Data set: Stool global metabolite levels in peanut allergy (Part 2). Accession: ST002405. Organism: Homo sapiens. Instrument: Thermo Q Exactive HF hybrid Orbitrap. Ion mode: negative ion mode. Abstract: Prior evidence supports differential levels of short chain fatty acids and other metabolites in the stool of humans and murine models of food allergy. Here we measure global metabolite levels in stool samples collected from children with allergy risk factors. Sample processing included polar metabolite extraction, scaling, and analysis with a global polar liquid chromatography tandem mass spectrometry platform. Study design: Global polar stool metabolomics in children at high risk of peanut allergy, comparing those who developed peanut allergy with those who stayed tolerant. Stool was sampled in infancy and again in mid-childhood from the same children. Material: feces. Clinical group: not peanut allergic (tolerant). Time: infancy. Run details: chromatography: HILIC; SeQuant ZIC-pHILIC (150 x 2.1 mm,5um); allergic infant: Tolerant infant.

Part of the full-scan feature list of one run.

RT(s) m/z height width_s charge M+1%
499 335.063 4.7e4 12 - -
499 193.035 4.6e4 31 - -
499 92.021 4.1e4 37 - -
500 121.029 1.0e5 18 - -
500 103.998 3.9e4 9 - -
501 219.051 9.9e4 18 - -
501 172.061 9.6e4 15 - -
501 204.981 5.2e4 18 - -
501 203.031 4.1e4 6 - -
501 128.035 4.0e4 12 - -
503 267.099 1.3e5 30 1 13
503 131.071 8.4e4 22 - -
503 287.125 7.7e4 23 - -
503 155.046 5.2e4 10 - -
503 365.156 5.2e4 15 - -
503 453.125 4.8e4 20 - -
504 346.081 1.3e5 12 1 21
504 380.168 1.1e5 12 - -
504 207.051 1.1e5 17 - -
504 182.997 8.5e4 13 - -
504 89.039 7.7e4 10 - -
504 108.049 7.7e4 12 - -
504 245.066 5.6e4 27 - -
504 341.088 4.5e4 14 - -
504 123.901 4.1e4 24 - -
505 265.093 2.6e5 16 - -
505 174.077 2.0e5 13 - -
505 113.023 1.9e5 24 - -
505 117.055 9.1e4 12 - -
505 212.041 6.0e4 25 - -
505 175.024 5.8e4 40 - -
505 139.051 5.4e4 13 - -
505 344.182 5.2e4 39 - -
505 239.059 4.8e4 19 - -
506 101.060 9.5e4 13 - -
506 277.025 5.4e4 12 - -
506 129.055 4.3e4 17 - -
508 410.178 2.2e5 13 1 18
508 100.039 9.2e4 9 - -
508 80.011 6.3e4 144 - -
509 101.023 2.5e5 20 - -
509 131.034 2.1e5 29 - -
509 396.151 1.3e5 19 - -
509 115.075 8.6e4 13 - -
509 142.050 6.0e4 13 - -
509 334.078 4.4e4 15 - -
509 122.024 4.4e4 21 - -
511 151.059 2.2e5 7 - -
511 121.029 9.7e4 19 - -
511 96.969 9.2e4 28 - -
511 87.008 6.6e4 68 - -
511 96.976 4.2e4 16 - -
512 150.991 2.0e5 7 - -
512 119.034 1.5e5 8 - -
512 150.055 6.8e4 21 - -
512 289.093 4.9e4 24 - -
512 294.110 4.3e4 30 - -
513 161.045 2.3e5 23 - -
513 157.050 1.8e5 15 - -
513 372.116 1.1e5 17 1 8
513 100.039 1.1e5 15 - -
513 563.156 6.6e4 33 1 49
513 261.061 4.9e4 15 - -
513 128.035 4.8e4 28 - -
513 219.081 4.7e4 15 - -
513 320.173 4.6e4 21 - -
513 263.077 4.6e4 94 - -
513 137.104 4.3e4 17 - -
513 129.019 4.0e4 12 - -
515 121.050 2.7e5 14 - -
515 185.093 1.9e5 16 - -
515 323.030 1.8e5 11 - -
515 89.039 7.9e4 6 - -
515 95.979 6.7e4 40 - -
515 113.035 6.0e4 14 - -
515 392.087 5.9e4 11 - -
515 129.055 5.4e4 10 - -
515 191.019 5.4e4 22 - -
516 152.023 2.3e5 16 1 4
516 293.114 1.4e5 20 1 31
516 242.078 9.7e4 17 - -
516 325.041 8.1e4 14 - -
516 142.050 5.0e4 10 - -
516 304.063 4.6e4 14 - -
516 92.020 4.3e4 37 - -
517 151.058 2.1e5 11 1 9
517 147.029 1.1e5 12 - -
517 117.055 9.4e4 13 - -
517 89.008 8.0e4 19 - -
517 324.156 6.9e4 11 - -
517 340.101 5.0e4 12 - -
519 235.008 1.4e5 15 - -
519 261.134 1.2e5 16 1 8
519 131.071 9.7e4 11 - -
519 343.116 8.4e4 15 - -
519 292.167 7.1e4 16 - -
519 176.071 6.0e4 29 - -
519 122.024 4.8e4 12 - -
519 129.019 4.7e4 11 - -
519 272.078 4.5e4 12 - -
519 166.034 4.3e4 8 - -
519 251.063 4.2e4 15 - -
519 113.035 4.0e4 20 - -
520 221.066 2.4e5 32 - -
520 247.118 2.2e5 15 1 14
520 424.146 1.0e5 15 1 24
520 345.105 1.0e5 13 - -
520 96.969 9.2e4 8 - -
520 335.146 8.2e4 15 1 28
520 195.033 7.3e4 15 - -
520 331.089 6.1e4 15 - -
520 400.145 4.2e4 23 - -
521 371.132 1.1e5 16 - -
521 316.151 9.4e4 21 1 10
521 101.060 9.4e4 33 - -
521 329.219 8.7e4 32 - -
521 115.076 8.4e4 29 - -
521 333.130 7.6e4 13 1 10
521 235.082 6.0e4 35 - -
521 302.107 5.5e4 15 - -
521 414.162 5.3e4 21 - -
521 273.109 4.4e4 16 - -
521 333.076 4.1e4 13 - -
521 114.936 4.0e4 14 - -
521 331.097 3.9e4 13 - -
523 279.098 9.9e4 21 1 16
523 172.061 9.6e4 12 - -
523 223.082 5.6e4 27 - -
523 179.035 5.4e4 16 - -
523 182.045 5.2e4 12 - -
523 135.045 4.4e4 17 - -
524 243.062 2.7e5 14 1 14
524 166.054 2.6e5 146 - -
524 111.019 2.0e5 43 - -
524 171.041 1.4e5 14 - -
524 117.055 7.5e4 8 - -
524 131.071 7.4e4 15 - -
524 220.102 4.9e4 37 - -
524 454.114 4.2e4 27 - -
525 131.090 6.5e4 11 - -
525 185.045 4.1e4 32 - -
527 232.082 5.1e4 24 - -
527 96.976 4.2e4 24 - -
528 131.034 1.2e5 9 - -
528 116.035 1.0e5 11 - -
528 349.046 4.9e4 17 - -
529 174.077 2.0e5 13 1 7
529 153.039 6.8e4 9 - -
531 239.092 1.3e5 17 1 13
531 203.082 5.6e4 12 - -
531 98.024 4.2e4 46 - -
532 150.042 2.0e5 13 - -
532 123.901 5.6e4 28 - -
532 103.998 4.6e4 26 - -
532 267.062 4.1e4 15 - -
533 74.993 5.1e4 35 - -
533 166.957 4.6e4 18 - -
533 190.072 4.1e4 18 - -
534 93.034 2.5e5 83 - -
534 249.062 2.2e5 18 1 10
534 121.029 1.2e5 24 - -
534 117.055 7.7e4 15 - -
534 150.056 6.6e4 43 - -
534 134.045 4.1e4 6 - -
536 128.395 2.3e5 9 3 22
536 158.045 1.5e5 14 - -
536 101.023 1.0e5 26 - -
536 133.050 9.0e4 15 - -
536 205.071 7.9e4 20 - -
536 95.979 6.0e4 63 - -
536 175.061 4.7e4 23 - -
536 157.050 4.3e4 7 - -
537 193.097 2.1e5 13 2 12
537 103.039 1.1e5 28 - -
538 387.203 2.0e5 16 1 19
538 243.146 7.9e4 17 - -
538 179.035 7.2e4 21 - -
538 237.061 4.2e4 26 - -
540 217.108 2.6e5 13 1 9
540 255.110 7.6e4 25 - -
540 134.045 4.9e4 7 - -
540 100.039 4.8e4 23 - -
540 321.130 4.8e4 18 - -
540 273.134 4.5e4 14 - -
540 308.081 4.1e4 9 - -
541 131.090 6.8e4 24 - -
541 174.040 4.7e4 19 - -
542 225.099 2.1e5 17 1 10
542 157.025 5.5e4 14 - -
542 284.072 4.7e4 19 - -
544 129.060 8.3e4 23 - -
544 360.178 5.2e4 38 - -
544 122.024 4.2e4 19 - -
544 88.047 4.1e4 28 - -
546 215.092 1.9e5 15 - -
546 293.114 1.2e5 16 - -
546 204.087 1.0e5 15 - -
546 189.051 9.0e4 15 - -
547 185.012 2.4e5 15 - -
547 202.072 1.6e5 25 - -
